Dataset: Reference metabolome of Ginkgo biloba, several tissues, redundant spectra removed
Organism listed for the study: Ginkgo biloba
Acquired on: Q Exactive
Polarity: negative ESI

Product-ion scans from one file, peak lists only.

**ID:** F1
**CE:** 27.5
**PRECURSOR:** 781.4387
#peak_mz, int
269.1908, 7
271.2081, 4
297.1862, 5
315.1970, 19
333.2073, 100
334.2113, 2

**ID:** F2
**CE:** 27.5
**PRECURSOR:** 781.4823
#peak_mz, int
106.0408, 2
119.0490, 13
121.0282, 6
133.0645, 3
327.2695, 89
328.2730, 2
371.2593, 100
372.2621, 2
387.2533, 2

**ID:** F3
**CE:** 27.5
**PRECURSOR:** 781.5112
#peak_mz, int
195.1383, 8
223.1338, 5
251.2018, 3
256.1321, 2
275.2014, 5
293.2123, 100

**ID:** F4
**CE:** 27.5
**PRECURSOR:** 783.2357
#peak_mz, int
72.9917, 59
83.0488, 2
99.0802, 6
101.0594, 13
107.0489, 7
124.0517, 9
135.0439, 13
136.0520, 6
153.1274, 5
163.1119, 4
166.0991, 3
175.1119, 11
181.1225, 54
193.1227, 65
225.1132, 2
237.1129, 4
281.1020, 2
299.1133, 3
343.1035, 100
344.1063, 2

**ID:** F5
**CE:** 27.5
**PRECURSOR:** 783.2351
#peak_mz, int
72.9916, 36
99.0801, 7
101.0594, 15
107.0490, 9
124.0517, 12
135.0440, 17
135.1170, 2
136.0517, 11
153.1275, 8
163.1118, 4
166.0992, 4
175.1119, 14
181.1226, 67
193.1227, 100
237.1125, 6
269.1036, 9
281.1029, 4
325.0929, 13
343.1035, 96

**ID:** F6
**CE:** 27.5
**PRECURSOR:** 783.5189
#peak_mz, int
119.0491, 8
121.0278, 3
122.0361, 18
133.0647, 2
135.0442, 7
137.0228, 3
327.2694, 43
328.2726, 18
329.2758, 6
345.2800, 85
371.2589, 43
372.2620, 23
373.2663, 12
389.2701, 100
390.2712, 2
783.5197, 14

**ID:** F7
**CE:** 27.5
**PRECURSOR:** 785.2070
#peak_mz, int
72.9918, 4
108.0203, 3
163.1119, 20
167.0345, 2
209.0454, 3
219.1026, 3
237.1121, 2
251.0919, 3
325.0931, 9
331.0813, 7
361.0681, 24
367.1403, 13
395.1377, 2
423.1302, 38
423.1877, 2
459.1068, 100
460.1100, 5

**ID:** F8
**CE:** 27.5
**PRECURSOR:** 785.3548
#peak_mz, int
71.0126, 2
83.0466, 1
93.0335, 1
101.0597, 2
123.0442, 4
199.2371, 2
217.1228, 2
232.0742, 2
233.0818, 2
245.1183, 2
259.0993, 2
292.0748, 2
305.1164, 1
375.1227, 2
405.1310, 2
785.3546, 100

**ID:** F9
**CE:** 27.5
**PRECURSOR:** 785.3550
#peak_mz, int
61.9869, 4
78.9576, 2
108.0205, 2
121.0282, 4
122.0360, 4
136.0154, 76
137.0226, 3
151.0390, 100
162.0315, 3
175.0752, 2
179.0338, 2
267.0661, 2
327.1246, 6
342.1105, 6
351.1609, 5
357.1348, 87
427.2129, 8
785.3557, 2

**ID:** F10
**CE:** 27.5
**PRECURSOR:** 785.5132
#peak_mz, int
119.0489, 6
121.0280, 5
329.2852, 100
373.2750, 85
373.3240, 2

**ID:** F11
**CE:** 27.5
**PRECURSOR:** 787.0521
#peak_mz, int
59.0124, 76
61.9868, 4
115.0237, 4
117.0031, 8
157.0348, 2
159.0139, 100
160.0153, 13
161.0109, 13
176.9801, 3
178.9773, 2
201.0248, 43
202.0269, 8
203.0222, 7
259.0158, 4
301.0266, 91
302.0277, 25
303.0250, 35
343.0372, 7
344.0380, 3
345.0364, 3

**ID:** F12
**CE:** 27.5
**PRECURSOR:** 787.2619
#peak_mz, int
59.0124, 75
84.0201, 6
93.0331, 17
109.0281, 7
121.0282, 31
123.0439, 16
133.0283, 7
136.0154, 8
149.0234, 17
150.0309, 8
151.0391, 27
159.0438, 6
160.0519, 18
161.0604, 6
165.0186, 6
175.0753, 13
177.0185, 6
178.0621, 6
179.0341, 100
191.0346, 6
209.0446, 8
239.0711, 7
267.0663, 19
282.0905, 16
314.0804, 15
329.1393, 29
340.0950, 18
355.1190, 53
357.1352, 6
397.2020, 8
409.2025, 19
427.2133, 12
561.2131, 6
565.1691, 18
577.2083, 92
787.2614, 47

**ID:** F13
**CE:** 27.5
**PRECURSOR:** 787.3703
#peak_mz, int
59.0123, 2
61.9868, 2
108.0205, 2
121.0280, 10
122.0360, 11
123.0440, 2
135.0442, 2
137.0597, 3
146.0362, 47
147.0440, 3
150.0311, 4
161.0598, 13
163.0392, 3
164.0469, 31
165.0546, 9
175.0392, 5
176.0468, 14
179.0705, 64
180.0419, 36
191.0706, 20
192.0420, 5
194.0579, 4
195.0656, 100
207.0654, 6
315.1233, 5
327.1237, 12
345.1345, 4
375.1442, 5
411.2182, 9
607.2917, 5
739.3475, 2

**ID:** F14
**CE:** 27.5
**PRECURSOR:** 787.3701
#peak_mz, int
59.0123, 2
108.0203, 2
121.0281, 10
122.0360, 16
134.0363, 2
137.0593, 3
146.0362, 45
147.0436, 2
150.0308, 4
151.0389, 2
154.0261, 2
161.0599, 15
163.0389, 3
164.0469, 30
165.0546, 7
175.0393, 3
176.0472, 10
179.0351, 3
179.0705, 65
180.0419, 40
191.0707, 12
192.0427, 4
194.0568, 7
195.0656, 100
207.0655, 5
315.1235, 2
327.1238, 9
375.1433, 5
411.2169, 5
607.2910, 4

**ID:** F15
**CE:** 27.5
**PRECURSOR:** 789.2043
#peak_mz, int
81.0331, 4
83.0124, 17
109.0281, 8
111.0437, 4
121.0281, 5
124.0155, 4
125.0231, 100
137.0232, 23
139.0389, 10
149.0236, 7
151.0393, 6
163.0393, 6
164.0111, 6
165.0184, 12
167.0340, 11
175.0394, 7
177.0184, 56
179.0341, 9
187.0389, 4
219.0654, 7
221.0455, 4
229.0496, 4
243.0291, 4
245.0444, 5
255.0305, 8
256.0375, 3
283.0258, 6
297.0414, 4
305.0666, 56
305.1033, 41
423.0729, 22
453.1192, 6
483.1386, 10
603.1519, 24
621.1617, 15
789.1990, 6

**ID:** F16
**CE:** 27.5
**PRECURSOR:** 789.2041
#peak_mz, int
57.0330, 4
83.0123, 16
88.9866, 5
93.0333, 3
109.0282, 6
111.0439, 5
121.0283, 5
125.0232, 100
137.0232, 21
139.0391, 13
149.0231, 5
151.0391, 4
163.0394, 6
164.0108, 5
165.0182, 14
167.0340, 13
175.0393, 6
177.0185, 54
179.0345, 10
187.0395, 4
219.0656, 6
221.0453, 5
229.0505, 5
243.0299, 3
245.0461, 5
255.0304, 8
257.0448, 3
283.0259, 5
305.0666, 50
305.1032, 48
423.0721, 23
453.1201, 6
483.1294, 7
603.1522, 28
621.1657, 17
789.2019, 5

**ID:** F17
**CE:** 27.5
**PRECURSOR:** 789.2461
#peak_mz, int
60.9917, 13
87.0073, 4
88.9866, 100
89.0230, 18
375.1447, 2

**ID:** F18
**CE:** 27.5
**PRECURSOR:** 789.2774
#peak_mz, int
59.0124, 54
136.0154, 4
146.0361, 10
151.0391, 4
161.0599, 3
162.0315, 6
164.0472, 5
177.0551, 4
179.0703, 5
245.0461, 3
257.0464, 5
258.0537, 7
269.0465, 5
271.0629, 5
273.0762, 4
283.0602, 4
284.0689, 10
290.0432, 3
299.0925, 4
316.0589, 12
323.0918, 4
331.0825, 17
342.0742, 8
343.0821, 5
357.0983, 36
372.0883, 3
387.1088, 8
405.1245, 3
533.1834, 14
551.1938, 11
553.1725, 3
567.1879, 46
579.1898, 6
609.2003, 7
627.2094, 4
789.2775, 100

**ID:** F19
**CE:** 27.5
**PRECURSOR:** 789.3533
#peak_mz, int
59.0124, 100
71.0124, 3
89.0229, 3
101.0232, 2
141.0158, 75
249.1859, 8
331.1893, 6
397.1355, 16
415.1462, 4
419.1172, 2
437.1277, 5
647.3362, 2
669.3075, 5

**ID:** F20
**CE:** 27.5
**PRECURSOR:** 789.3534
#peak_mz, int
59.0124, 100
71.0124, 3
89.0229, 3
101.0230, 3
141.0158, 74
249.1858, 9
331.1889, 8
397.1351, 16
415.1452, 3
419.1169, 4
437.1281, 6
669.3099, 5

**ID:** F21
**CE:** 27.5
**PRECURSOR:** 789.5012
#peak_mz, int
265.1811, 7
269.2123, 2
287.2230, 100

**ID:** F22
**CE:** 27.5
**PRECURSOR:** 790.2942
#peak_mz, int
99.0074, 9
110.0236, 6
111.0312, 8
112.0027, 9
124.0027, 35
148.0392, 31
159.0917, 7
160.0394, 14
160.0625, 6
161.0472, 70
173.0325, 30
175.0503, 40
175.0864, 18
176.0584, 6
184.0237, 6
188.0578, 6
202.0875, 11
203.0458, 17
203.0820, 31
231.0771, 52
232.0847, 11
233.0928, 42
244.0979, 58
261.0879, 15
263.1036, 20
292.1073, 11
293.1170, 5
321.1091, 100
322.1146, 8
323.1248, 59
324.0970, 17
375.1200, 15
396.1575, 10
468.1776, 15
627.2311, 47
790.2947, 82

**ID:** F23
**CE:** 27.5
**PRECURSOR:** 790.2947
#peak_mz, int
96.9588, 57
99.0072, 11
111.0314, 6
124.0031, 28
148.0390, 24
150.0549, 10
159.0918, 6
160.0388, 7
161.0473, 61
173.0320, 21
175.0505, 33
175.0870, 13
189.0661, 6
202.0870, 8
203.0463, 13
203.0823, 26
231.0769, 46
232.0855, 6
233.0930, 26
244.0985, 41
261.0877, 8
263.1042, 13
292.1082, 6
300.0284, 13
306.0784, 11
321.1094, 100
321.1472, 5
323.1245, 60
324.0959, 13
324.1303, 5
375.1198, 11
396.1553, 8
466.1597, 8
468.1730, 10
627.2302, 42
790.2930, 86

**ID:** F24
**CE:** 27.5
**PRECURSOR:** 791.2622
#peak_mz, int
123.0075, 9
138.0311, 13
153.0544, 6
166.9977, 10
182.0212, 46
197.0448, 100
198.0486, 2
293.0881, 3
359.0974, 3

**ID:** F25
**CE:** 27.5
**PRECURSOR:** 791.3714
#peak_mz, int
59.0124, 100
71.0124, 14
73.0281, 5
83.0125, 2
85.0280, 7
89.0229, 6
101.0230, 11
113.0231, 7
115.0388, 9
119.0339, 2
159.0281, 2
161.0447, 4
173.0446, 6
191.1430, 3
235.1331, 3
253.1440, 2
271.0247, 5
289.1660, 11
300.0279, 8
331.1771, 5
415.1962, 5
617.3171, 3
755.1794, 3
791.3752, 3

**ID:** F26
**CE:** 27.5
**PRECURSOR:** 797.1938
#peak_mz, int
72.9917, 2
109.0282, 21
119.0490, 4
121.0281, 3
123.0438, 2
129.0333, 8
133.0283, 4
134.0362, 2
135.0440, 9
145.0285, 5
146.0362, 7
147.0440, 100
159.0442, 16
179.0342, 5
269.0821, 46
313.0720, 32
383.1355, 3
439.1249, 5

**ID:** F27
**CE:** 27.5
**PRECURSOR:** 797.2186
#peak_mz, int
78.9576, 2
96.9587, 100

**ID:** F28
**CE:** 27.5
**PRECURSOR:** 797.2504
#peak_mz, int
72.9916, 2
99.0801, 11
101.0594, 10
107.0489, 8
118.0412, 4
135.0439, 14
136.0517, 9
175.1118, 12
191.1069, 2
193.1227, 57
219.1019, 3
307.0825, 2
325.0929, 100

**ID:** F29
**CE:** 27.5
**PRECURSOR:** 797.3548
#peak_mz, int
96.9585, 2
109.0283, 2
136.0154, 50
137.0234, 7
151.0029, 7
151.0389, 60
166.0261, 28
167.0339, 2
177.0183, 2
181.0497, 33
195.0659, 3
329.1033, 3
357.0978, 14
357.1354, 3
372.1213, 9
387.1451, 100
409.2023, 6

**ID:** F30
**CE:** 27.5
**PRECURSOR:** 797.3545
#peak_mz, int
61.9869, 3
109.0286, 3
136.0155, 51
137.0229, 9
149.0233, 2
151.0034, 4
151.0389, 68
166.0259, 13
177.0545, 3
181.0498, 24
245.0072, 2
329.1042, 4
357.0979, 23
372.1208, 9
387.1453, 100
388.1488, 3
463.0900, 2
